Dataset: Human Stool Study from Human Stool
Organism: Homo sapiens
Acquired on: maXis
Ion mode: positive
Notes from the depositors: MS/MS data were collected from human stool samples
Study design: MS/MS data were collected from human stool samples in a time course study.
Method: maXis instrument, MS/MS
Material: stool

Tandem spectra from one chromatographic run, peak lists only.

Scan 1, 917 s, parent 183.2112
170.903 (5), 169.084 (7), 167.077 (9), 167.000 (8), 161.967 (8), 153.077 (8), 151.970 (10), 140.966 (10), 134.977 (8), 134.106 (6), 130.957 (11), 127.972 (6), 126.967 (34), 120.941 (9), 117.980 (9), 117.949 (8), 116.973 (100), 115.964 (10), 114.947 (10), 109.071 (13), 102.929 (8), 99.971 (11), 99.932 (6), 98.961 (27), 96.938 (16)

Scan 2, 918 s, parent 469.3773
469.378 (100), 467.531 (8), 467.358 (10), 467.324 (8), 466.537 (13), 426.756 (8), 406.179 (9), 389.798 (8), 387.721 (8), 377.747 (8), 350.212 (10), 348.870 (10), 336.890 (10), 332.798 (10), 319.879 (10), 318.994 (10), 310.951 (9), 288.176 (11), 287.172 (54), 286.970 (9), 273.787 (9), 249.019 (10), 246.912 (9), 246.793 (8), 213.038 (8), 177.996 (8), 171.031 (13), 168.872 (8), 159.970 (8), 147.116 (8), 145.009 (9), 129.069 (12), 127.979 (10), 116.984 (11), 115.963 (8), 91.059 (8)

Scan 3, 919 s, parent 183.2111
181.092 (8), 161.924 (8), 158.973 (8), 156.938 (6), 150.038 (6), 143.961 (9), 140.983 (7), 139.981 (6), 137.964 (5), 135.956 (6), 132.960 (7), 130.944 (7), 127.976 (14), 126.991 (7), 126.968 (20), 123.970 (7), 118.965 (7), 117.978 (8), 117.096 (4), 116.972 (100), 115.963 (6), 114.955 (5), 107.075 (7), 106.066 (6), 105.037 (6), 102.937 (5), 101.128 (5), 99.971 (14), 99.939 (8), 98.963 (32), 96.934 (6)

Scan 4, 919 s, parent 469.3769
469.377 (100), 398.004 (10), 381.224 (11), 368.682 (10), 366.972 (10), 357.830 (10), 356.880 (10), 354.222 (12), 346.125 (10), 339.156 (10), 338.966 (11), 330.825 (10), 330.131 (12), 313.779 (11), 311.807 (9), 296.130 (12), 288.171 (14), 287.172 (63), 273.787 (10), 269.932 (12), 255.081 (10), 239.058 (11), 219.893 (15), 207.063 (11), 191.001 (10), 179.038 (9), 176.999 (11), 163.964 (12), 161.103 (10), 160.987 (10), 159.872 (10), 158.959 (11), 145.014 (11), 127.979 (11), 111.113 (11), 96.952 (11)

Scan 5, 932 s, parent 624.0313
624.036 (3), 622.028 (100), 558.015 (6), 541.008 (2), 540.006 (13), 477.988 (5), 475.991 (5), 455.987 (2), 415.972 (3), 413.975 (3), 393.970 (4), 331.953 (3), 290.929 (3)

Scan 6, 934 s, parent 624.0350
624.032 (3), 622.029 (100), 558.017 (7), 540.007 (15), 477.989 (5), 475.994 (3), 455.987 (3), 415.970 (3), 413.978 (3), 393.970 (3), 353.952 (2)

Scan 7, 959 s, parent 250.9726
234.900 (6), 227.959 (16), 227.938 (6), 226.952 (6), 213.078 (7), 208.949 (5), 186.951 (8), 183.095 (6), 180.998 (6), 180.883 (5), 176.935 (6), 170.959 (11), 168.924 (8), 165.002 (6), 161.070 (6), 156.885 (7), 152.944 (6), 151.089 (5), 147.997 (5), 140.874 (5), 139.016 (6), 137.966 (8), 133.970 (45), 131.975 (7), 119.014 (5), 117.960 (11), 116.963 (8), 115.960 (100), 114.964 (14), 113.979 (6), 113.962 (5), 99.989 (7), 98.984 (6), 97.990 (6), 95.908 (7), 92.906 (6)

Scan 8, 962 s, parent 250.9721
241.884 (6), 229.947 (7), 224.936 (7), 216.844 (6), 208.120 (6), 204.852 (6), 203.872 (8), 200.886 (7), 200.866 (6), 196.050 (6), 195.930 (8), 190.987 (6), 187.990 (7), 185.929 (7), 180.894 (10), 176.869 (7), 170.949 (6), 166.978 (6), 162.981 (6), 159.111 (7), 152.944 (8), 151.977 (6), 142.970 (9), 134.980 (7), 133.970 (64), 131.975 (8), 131.023 (10), 128.893 (8), 117.975 (7), 116.958 (18), 115.960 (100), 114.964 (7), 113.963 (13), 108.963 (7), 88.014 (7), 61.088 (7)

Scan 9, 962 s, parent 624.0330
624.030 (3), 622.028 (100), 558.017 (4), 541.008 (3), 540.005 (13), 477.989 (4), 475.996 (3), 455.987 (3), 415.971 (3), 413.975 (3), 393.969 (4)

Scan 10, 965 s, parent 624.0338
624.033 (3), 622.029 (100), 558.014 (6), 540.006 (14), 477.987 (6), 475.993 (3), 455.988 (2), 415.975 (2), 413.977 (2), 393.970 (5)

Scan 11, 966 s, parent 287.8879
282.891 (12), 247.869 (11), 243.938 (11), 228.906 (11), 226.891 (59), 220.905 (12), 215.961 (12), 215.039 (11), 210.818 (12), 208.885 (37), 200.866 (18), 193.058 (12), 192.873 (11), 191.022 (11), 190.872 (50), 189.877 (15), 185.868 (11), 180.890 (17), 178.890 (11), 178.870 (14), 176.919 (11), 174.899 (29), 172.861 (100), 171.877 (11), 170.872 (19), 166.094 (11), 156.888 (24), 149.012 (11), 143.860 (15), 138.990 (11), 130.871 (13), 127.868 (10), 125.099 (11), 115.960 (19), 113.962 (24), 110.010 (12)

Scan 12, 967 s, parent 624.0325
624.032 (2), 622.029 (100), 558.016 (4), 540.006 (13), 477.988 (5), 475.993 (4), 455.986 (3), 415.972 (2), 413.977 (2), 393.971 (3), 331.953 (3)
